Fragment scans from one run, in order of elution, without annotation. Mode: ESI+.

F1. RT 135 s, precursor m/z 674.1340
557.1684:87
614.1786:1000
616.1760:216
616.2092:46
632.1696:46
638.1467:80

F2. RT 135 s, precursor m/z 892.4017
592.1671:36
592.1874:54
636.1616:977
832.6523:57
892.4006:1000

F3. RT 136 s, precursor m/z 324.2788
127.0883:109
137.0919:57
139.0177:86
155.0203:30
169.0982:94
181.0618:228
223.1391:109
262.9799:39
282.1449:122
307.1789:127
324.2754:1000

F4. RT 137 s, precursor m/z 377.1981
98.9749:33
214.9556:60
256.9649:1000
304.9012:35
317.0126:77
377.2022:209

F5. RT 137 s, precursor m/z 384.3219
57.0704:82
59.0637:79
73.0305:211
88.1177:43
113.1302:107
121.0667:209
133.0853:82
139.0714:36
163.1138:39
165.0912:143
227.1307:877
255.1232:1000
297.2299:52
302.2109:70
349.3024:189
349.3380:113
367.2094:155

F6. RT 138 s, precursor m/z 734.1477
521.1475:72
594.1852:42
616.1720:1000
638.1569:284
674.2356:182
734.1425:85

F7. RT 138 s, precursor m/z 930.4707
616.1731:1000
674.2289:327
870.2682:159

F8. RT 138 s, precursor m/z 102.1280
57.0724:11
58.0681:16
60.0474:223
60.0841:215
72.0801:7
102.1295:1000

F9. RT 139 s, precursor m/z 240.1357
89.0607:235
127.0855:261
177.1162:47
195.1244:447
223.1183:782
240.1317:1000

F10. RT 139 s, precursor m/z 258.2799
58.0666:229
59.0652:46
98.9759:60
198.1177:211
241.1370:47
241.1512:93
258.2816:1000

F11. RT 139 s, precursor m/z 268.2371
73.0302:676
108.0807:32
117.0907:133
125.0366:52
126.0974:69
127.0891:35
133.0854:248
143.1576:423
149.0228:75
152.1090:190
155.1151:115
167.1555:298
195.1227:1000
205.1096:176
209.1642:375
223.1111:446
223.1228:69
223.1369:138
251.1114:365
251.1822:365

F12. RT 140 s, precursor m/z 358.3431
59.0631:241
88.1134:33
152.0620:33
228.0932:40
285.1887:30
341.0936:1000
341.1991:37
358.3401:242

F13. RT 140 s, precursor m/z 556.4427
89.0621:28
133.0859:114
177.1087:39
177.1171:26
371.2163:85
371.2385:94
452.1586:168
556.4501:1000

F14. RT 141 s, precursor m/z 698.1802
498.1505:31
521.1301:40
521.1456:81
594.1672:181
638.1553:1000
656.1694:48
698.1735:475

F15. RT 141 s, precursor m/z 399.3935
55.0555:90
59.0659:358
62.0612:128
83.0896:148
88.1150:152
100.1144:541
101.0950:326
102.0869:41
139.1245:143
162.0564:103
179.0713:54
199.0702:714
256.9608:195
299.1657:1000
300.2855:281
317.1255:108
338.9647:783
381.3188:158

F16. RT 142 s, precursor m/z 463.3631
88.1144:36
223.0684:35
403.2131:1000
430.0848:38
446.3135:35
463.3669:538

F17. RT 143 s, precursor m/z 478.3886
88.1139:626
100.1199:56
334.1484:102
337.2781:57
418.1445:38
418.1841:240
419.2607:76
443.3456:39
461.2848:159
478.3904:1000

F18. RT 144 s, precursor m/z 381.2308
172.9469:69
260.9612:113
311.1287:62
321.2100:1000
381.2303:306

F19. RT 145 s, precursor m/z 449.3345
59.0632:261
301.1215:71
345.2350:227
366.2257:234
376.3159:1000
389.0305:160
389.2309:321
431.3474:85

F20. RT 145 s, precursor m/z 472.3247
88.1090:29
100.1130:23
165.0886:40
233.1865:12
315.1809:278
427.3088:289
472.3283:1000

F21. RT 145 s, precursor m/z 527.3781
86.0975:14
104.1113:39
186.0759:11
199.0915:33
342.2898:57
379.1913:75
379.2119:15
407.1828:47
407.2143:26
421.2544:32
445.2318:16
467.2256:50
527.3790:1000

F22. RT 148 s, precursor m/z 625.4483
221.0754:29
503.1407:330
503.1555:88
565.1246:420
565.1749:187
625.4427:1000

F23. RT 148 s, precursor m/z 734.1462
521.1469:57
557.1625:50
594.1516:53
594.1725:49
616.1731:1000
638.1486:247
638.1688:81
674.1144:46
674.2048:62
674.2326:211
734.1509:424

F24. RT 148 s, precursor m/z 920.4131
521.1407:125
594.1830:133
638.1562:837
903.3616:51
903.3858:47
920.4156:1000

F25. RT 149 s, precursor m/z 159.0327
54.9902:203
98.9770:1000
141.0930:66
159.0305:47

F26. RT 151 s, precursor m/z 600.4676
89.0626:17
89.0686:15
133.0866:48
226.9957:41
415.2526:373
452.2113:23
480.1454:12
540.1677:21
558.1699:84
558.1963:77
583.2593:26
583.4332:26
600.4627:1000

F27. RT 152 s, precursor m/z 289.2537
149.1001:42
189.1296:47
201.1256:12
216.1421:38
219.1729:25
231.1818:78
259.2039:150
259.2204:48
289.2525:1000

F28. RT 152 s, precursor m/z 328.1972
73.0317:210
89.0564:55
89.0626:37
98.9849:297
252.0037:62
283.1751:515
311.1444:103
311.1720:746
328.1944:1000

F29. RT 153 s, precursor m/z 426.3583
88.1131:609
88.1225:118
100.1141:843
143.1096:35
240.1548:180
409.2435:118
426.3617:1000

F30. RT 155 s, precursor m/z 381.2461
88.1083:35
154.9290:77
172.9463:325
172.9792:135
214.9779:91
214.9914:121
216.9303:158
258.9365:99
260.9127:60
260.9468:160
260.9592:140
298.9468:43
321.2160:1000
381.2444:121

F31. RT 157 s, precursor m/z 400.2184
88.1131:142
89.0571:43
133.0776:52
165.0914:88
177.1207:30
257.9695:73
271.1559:610
309.1895:80
327.2057:157
339.9678:84
355.2070:78
365.3419:65
383.1936:67
383.2805:1000
400.2171:992

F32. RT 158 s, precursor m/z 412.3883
59.0621:120
59.0675:104
83.0885:167
84.0851:37
88.1135:421
100.1117:853
102.1259:134
128.0637:61
227.1245:61
227.1395:72
253.1175:65
293.1183:93
295.1419:47
305.2067:95
311.1781:96
352.1610:76
370.2229:26
377.3446:73
395.2678:216
395.3074:135
395.3766:27
412.3879:1000

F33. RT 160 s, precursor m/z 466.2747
84.0471:51
100.1146:29
241.8850:21
283.8985:39
345.9723:26
360.2217:9
383.2091:18
406.0651:9
406.1833:62
406.2699:9
438.2817:158
466.2699:1000

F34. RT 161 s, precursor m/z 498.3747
88.1126:166
316.9161:55
344.9282:86
344.9430:100
372.9724:1000
372.9944:111
385.0140:30
403.0119:270
463.1115:66
481.2213:269
498.3813:505

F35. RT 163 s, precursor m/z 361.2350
98.9828:114
154.9405:33
163.0788:84
164.0815:254
240.9861:745
256.9465:106
301.0422:191
361.2319:1000

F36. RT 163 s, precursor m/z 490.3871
88.1107:63
100.1100:33
100.1160:193
295.2045:17
407.2097:61
429.2443:83
430.2492:104
430.2933:21
473.3340:44
490.3826:1000

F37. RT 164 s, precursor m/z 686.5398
89.0618:17
99.1164:9
133.0809:30
255.2773:15
299.2926:12
430.0927:19
459.2682:29
551.1996:16
551.2453:9
669.3114:246
669.3439:12
669.4823:24
669.5156:112
669.5507:12
686.5365:1000

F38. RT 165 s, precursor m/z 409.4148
59.0661:15
71.0870:32
81.0744:34
88.1101:45
89.0586:18
103.1299:39
140.1403:34
149.0241:97
150.0265:70
163.0759:37
167.0333:62
180.1514:13
226.9631:14
280.1571:48
308.1632:84
326.1867:35
326.2033:17
349.2010:107
373.2766:55
392.2857:284
392.3431:221
409.4127:1000

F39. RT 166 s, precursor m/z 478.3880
88.1137:522
417.9931:59
443.3591:61
478.3859:1000

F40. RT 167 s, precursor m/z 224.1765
73.0256:240
73.0334:60
84.0806:64
123.0521:260
140.0820:69
140.1158:166
149.0255:72
165.0579:90
165.0978:90
182.0924:142
182.1319:403
207.0880:152
224.1740:1000

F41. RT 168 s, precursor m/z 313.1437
73.0369:58
91.0547:508
149.0222:1000
183.1023:300
205.0840:474
296.1378:35

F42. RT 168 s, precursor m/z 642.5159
85.1038:8
88.1139:9
89.0621:12
133.0855:21
133.0943:6
175.0912:9
177.1093:37
299.3025:9
343.3264:12
402.3191:15
415.2549:15
493.4002:8
522.3708:58
560.3542:18
581.4680:9
625.4632:30
625.4845:151
642.5121:1000

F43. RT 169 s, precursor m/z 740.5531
89.0605:9
133.0882:11
177.1037:8
309.2741:217
309.2958:11
682.4340:25
723.4239:26
723.5020:30
723.5200:55
740.5466:1000

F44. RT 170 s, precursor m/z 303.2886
88.1109:370
128.9543:75
138.9690:388
180.8977:177
183.0292:534
219.1137:97
220.9760:196
231.0887:1000
259.0716:106

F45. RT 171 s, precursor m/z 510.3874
86.0956:24
88.1135:12
100.1192:39
104.1080:147
184.0728:391
258.1081:25
283.1655:20
327.2902:24
449.2387:83
451.2247:17
492.3332:131
492.3625:35
493.4082:70
510.3867:1000

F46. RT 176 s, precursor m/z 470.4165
59.0645:62
88.1138:1000
89.1146:51
102.1289:135
201.9343:76
327.2898:424
366.1673:103
382.3155:157
393.2521:160
410.2078:326
410.2835:217
435.2678:224
435.2949:448
453.2802:114
453.3719:86
461.3481:230

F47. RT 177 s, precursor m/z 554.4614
89.0616:34
133.0885:36
207.0306:116
223.0630:228
250.9642:30
266.9998:192
281.0524:189
297.0801:41
327.2008:51
341.0186:31
343.3263:32
355.0679:562
371.0991:742
494.2436:33
519.1360:81
537.1489:86
537.4350:259
554.4587:1000

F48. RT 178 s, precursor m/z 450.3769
59.0651:45
88.1094:58
283.2640:1000
365.1016:89
433.3570:518
450.3731:148

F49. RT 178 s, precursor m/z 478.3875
88.0767:20
88.1135:631
352.1891:20
418.1749:21
478.3909:1000

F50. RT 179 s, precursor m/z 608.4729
309.2794:751
326.3062:163
444.2050:27
548.1876:141
548.2517:81
591.4382:73
591.4742:31
608.4776:1000

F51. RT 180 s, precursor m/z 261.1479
98.9722:1000
98.9877:125
140.0016:149
158.9967:317
201.0589:891

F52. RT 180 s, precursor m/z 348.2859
80.9753:24
98.9839:492
113.0618:71
174.9916:89
176.9893:268
252.9954:224
254.9974:107
265.1681:66
313.2496:24
331.0039:575
348.2863:1000

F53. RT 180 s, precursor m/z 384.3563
57.0745:89
59.0622:282
73.0308:244
88.1132:31
102.1272:40
121.0647:196
127.0779:118
133.0873:98
139.0705:31
147.0865:48
165.0924:169
209.1255:76
227.1257:660
255.1224:1000
288.9311:123
323.2198:142
323.2390:118
324.2299:963
325.1959:47
342.2401:49
367.2719:75
384.3568:432

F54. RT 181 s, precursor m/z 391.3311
149.0232:1000
167.0332:110
279.1594:79

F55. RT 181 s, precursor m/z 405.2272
59.0647:23
256.9642:27
345.0764:62
405.2246:1000

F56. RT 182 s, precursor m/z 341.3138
59.0630:151
113.1317:34
144.1011:38
152.0621:97
155.1425:52
211.0986:46
212.1046:46
222.8103:47
222.9209:63
227.1991:103
228.0967:127
229.0413:72
296.2998:72
323.2255:1000
324.1572:85

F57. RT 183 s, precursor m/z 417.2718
88.1096:16
88.1176:16
381.3033:101
417.2724:1000

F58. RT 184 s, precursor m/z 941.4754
616.1757:1000
655.1168:36
656.1360:123
657.1264:132
941.4681:262

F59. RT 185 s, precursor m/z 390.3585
123.1139:102
330.2288:37
330.2521:1000
390.3622:61

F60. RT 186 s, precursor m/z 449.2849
59.0654:193
123.1157:23
367.2738:321
367.2882:532
389.2609:206
449.2899:1000

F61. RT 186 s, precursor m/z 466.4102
162.9812:37
253.2556:230
405.2308:116
406.2373:470
406.2535:141
431.2411:90
431.2675:1000
449.3836:483
449.3937:90
466.4082:608

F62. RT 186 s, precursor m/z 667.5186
309.2091:269
323.2250:149
327.2334:14
383.2430:37
607.4941:111
667.5172:1000

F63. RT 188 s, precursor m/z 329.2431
62.0674:17
80.9759:29
98.9849:427
133.0895:27
137.0583:16
174.9908:168
176.9879:127
178.1162:25
250.9957:63
251.0116:33
252.9960:226
270.1455:15
284.1747:79
311.3080:41
312.1778:74
312.2962:50
329.2432:1000

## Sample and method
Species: Homo sapiens
Method: QTOF positive mode
Material: subcutaneous adipose tissue
Treatment: before acute exercise
Dataset: Metabolomics Workbench ST000777 - GNPS - Metabolic Adaptations to Chronic and Acute Exercise in Overweight Adults (ATX-Study) preliminary data
Tags: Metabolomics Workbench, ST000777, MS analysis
